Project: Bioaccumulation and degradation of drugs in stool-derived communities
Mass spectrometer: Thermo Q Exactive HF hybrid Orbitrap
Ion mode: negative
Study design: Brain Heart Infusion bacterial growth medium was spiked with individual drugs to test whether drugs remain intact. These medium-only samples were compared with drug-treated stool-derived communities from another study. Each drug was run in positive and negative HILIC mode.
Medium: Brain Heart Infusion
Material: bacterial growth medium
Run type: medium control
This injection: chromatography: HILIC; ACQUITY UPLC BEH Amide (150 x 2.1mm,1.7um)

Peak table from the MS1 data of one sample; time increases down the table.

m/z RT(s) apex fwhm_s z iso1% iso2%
222.974 20 1.4e6 1 - - -
116.928 20 1.0e6 1 - - -
102.948 20 8.4e5 4 - - -
208.976 20 7.6e5 1 - - -
187.941 20 7.5e5 2 - - -
240.911 20 6.9e5 1 - - -
336.859 20 6.6e5 1 - - -
112.998 20 6.4e5 1 - - -
90.009 20 4.6e5 1 - - -
163.948 20 4.6e5 1 - - -
235.926 20 4.4e5 9 - - -
362.876 20 3.3e5 1 - - -
232.931 20 3.2e5 1 - - -
245.947 20 3.0e5 1 - - -
144.943 20 2.8e5 1 - - -
173.926 20 1.9e5 3 - - -
87.924 20 1.7e5 3 - - -
137.024 20 1.6e5 1 - - -
96.959 20 1.6e5 1 - - -
229.937 20 1.6e5 1 - - -
318.922 21 1.3e6 1 - - -
269.013 21 1.3e6 1 - - -
301.002 21 1.3e6 1 1 16 -
193.050 21 8.0e5 1 - - -
141.020 21 7.9e5 2 - - -
298.943 21 6.7e5 2 - - -
271.028 21 6.0e5 1 - - -
297.008 21 5.1e5 2 - - -
94.004 21 4.9e5 2 - - -
139.039 21 4.6e5 2 - - -
231.033 21 3.9e5 1 - - -
146.035 21 3.3e5 1 - - -
137.060 21 2.7e5 1 - - -
311.023 21 2.2e5 3 - - -
79.956 21 1.2e6 1 - - -
182.035 21 8.9e5 2 - - -
124.016 21 5.1e5 2 - - -
456.028 21 4.7e5 2 - - -
302.927 21 3.8e5 2 - - -
355.050 21 3.1e5 3 - - -
